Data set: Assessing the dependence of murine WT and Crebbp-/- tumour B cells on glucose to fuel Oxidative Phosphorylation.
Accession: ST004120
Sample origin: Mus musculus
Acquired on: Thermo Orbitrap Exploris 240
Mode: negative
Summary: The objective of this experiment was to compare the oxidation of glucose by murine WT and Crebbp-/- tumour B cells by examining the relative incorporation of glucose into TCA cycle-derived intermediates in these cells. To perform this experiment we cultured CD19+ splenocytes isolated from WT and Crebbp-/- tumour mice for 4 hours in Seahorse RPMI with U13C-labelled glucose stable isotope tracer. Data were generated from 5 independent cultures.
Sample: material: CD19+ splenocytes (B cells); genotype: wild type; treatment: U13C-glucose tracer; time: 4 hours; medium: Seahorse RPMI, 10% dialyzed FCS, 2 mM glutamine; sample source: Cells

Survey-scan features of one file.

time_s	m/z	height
381	307.016	5.2e4
381	379.909	5.0e4
381	449.113	4.9e4
381	355.919	4.5e4
381	379.945	4.4e4
381	239.004	4.4e4
381	306.077	4.2e4
381	357.915	3.6e4
381	220.179	3.3e4
381	458.883	3.2e4
382	205.075	2.1e5
382	135.030	1.7e5
382	174.947	1.4e5
382	207.072	9.4e4
382	215.033	8.3e4
382	439.876	6.1e4
382	247.057	5.2e4
382	134.943	5.0e4
382	352.063	4.3e4
382	415.913	3.4e4
383	195.811	4.9e5
383	199.805	3.1e5
383	132.946	1.5e5
383	139.043	1.3e5
383	250.050	1.1e5
383	78.959	8.5e4
383	414.876	6.6e4
383	338.895	5.6e4
383	302.928	4.9e4
383	442.868	4.8e4
384	180.067	2.2e5
384	221.053	6.3e4
384	138.033	6.0e4
384	184.109	5.3e4
384	354.061	4.9e4
384	200.932	4.4e4
384	158.040	3.8e4
384	217.030	3.7e4
385	156.043	1.1e5
385	224.040	7.1e4
385	132.886	4.3e4
385	242.961	3.8e4
386	251.945	1.1e5
386	247.057	4.8e4
386	110.899	3.8e4
387	254.939	1.8e5
387	234.931	1.6e5
387	278.938	3.7e4
388	407.989	3.6e4
389	348.888	5.9e4
389	292.069	2.3e5
389	196.075	9.1e4
389	146.082	3.3e4
390	111.020	1.5e5
390	346.891	1.2e5
390	236.096	3.4e4
391	499.656	5.9e4
391	659.997	5.0e4
391	765.337	3.8e4
392	197.973	1.4e5
392	836.675	9.3e4
392	693.336	7.9e4
392	253.942	7.5e4
392	233.935	4.9e4
392	409.986	4.4e4
392	460.992	3.7e4
392	489.491	3.7e4
392	490.489	3.5e4
392	597.495	3.3e4
393	142.973	3.0e5
393	140.976	2.9e5
393	89.970	1.3e5
393	329.483	7.4e4
393	354.986	6.6e4
393	328.484	6.5e4
393	74.940	6.2e4
393	301.983	5.9e4
393	464.986	5.1e4
393	676.999	4.9e4
394	694.668	1.2e5
394	165.021	8.9e4
394	216.965	6.9e4
394	199.970	5.1e4
394	200.951	5.1e4
394	767.335	3.9e4
394	660.662	3.3e4
395	252.942	4.4e5
395	197.958	1.6e5
395	695.998	1.1e5
395	783.006	8.5e4
395	802.671	6.6e4
395	498.990	6.3e4
395	801.339	5.7e4
395	804.002	5.3e4
395	692.670	5.2e4
395	803.336	5.1e4
395	640.333	5.0e4
395	500.322	4.6e4
395	800.674	4.2e4
395	837.673	4.1e4
395	800.007	3.6e4
395	731.334	3.4e4
396	838.006	1.5e5
396	211.001	1.4e5
396	837.341	9.7e4
396	498.325	4.8e4
396	658.666	4.4e4
396	331.480	4.3e4
396	288.877	4.3e4
396	640.998	4.3e4
396	786.334	3.9e4
397	70.946	3.3e5
397	72.943	2.8e5
397	213.077	1.5e5
397	838.672	9.6e4
397	694.001	9.3e4
397	462.989	7.8e4
397	216.018	7.7e4
397	248.979	5.7e4
397	623.996	5.3e4
397	112.015	5.2e4
397	678.996	5.1e4
397	497.659	4.5e4
397	250.976	4.3e4
397	659.331	4.2e4
397	516.658	4.0e4
397	598.493	3.7e4
397	732.000	3.5e4
397	437.486	3.5e4
397	621.999	3.4e4
397	551.993	3.4e4
397	144.030	3.2e4
398	198.954	5.8e5
398	195.976	2.6e5
398	183.082	2.1e5
398	193.979	2.0e5
398	102.020	1.9e5
398	87.973	1.5e5
398	144.970	1.2e5
398	695.333	1.1e5
398	839.338	9.8e4
398	836.009	9.4e4
398	199.954	7.9e4
398	96.972	7.8e4
398	696.664	7.6e4
398	286.880	7.0e4
398	356.983	6.7e4
398	697.330	6.4e4
398	121.033	6.1e4
398	355.984	5.9e4
398	515.992	5.7e4
398	303.980	5.5e4
398	677.665	5.3e4
398	642.995	5.2e4
398	783.672	5.2e4
398	802.005	4.8e4
398	786.999	4.2e4
398	96.973	3.9e4
398	730.668	3.7e4
398	697.996	3.7e4
398	819.673	3.4e4
398	158.082	3.3e4
399	88.004	6.5e5
399	117.019	6.2e5
399	128.035	5.2e5
399	112.986	4.6e5
399	112.999	3.4e5
399	162.982	2.3e5
399	119.035	1.5e5
399	96.972	1.0e5
399	105.019	9.9e4
399	127.015	9.5e4
399	108.029	6.5e4
399	125.946	5.8e4
399	123.949	5.8e4
399	123.048	5.6e4
399	90.011	4.4e4
399	659.057	4.4e4
399	766.670	4.1e4
400	87.009	6.5e5
400	115.040	2.1e5
400	116.035	2.0e5
400	131.035	2.0e5
400	90.019	1.8e5
400	133.052	1.5e5
400	77.016	1.3e5
400	118.993	8.9e4
400	72.993	8.0e4
400	144.870	7.7e4
400	173.082	7.2e4
400	142.051	5.7e4
400	164.039	5.3e4
401	378.134	2.0e5
401	406.902	1.6e5
401	129.056	1.6e5
401	440.872	1.3e5
401	130.889	9.3e4
401	145.051	9.0e4
401	128.892	8.5e4
401	146.867	6.8e4
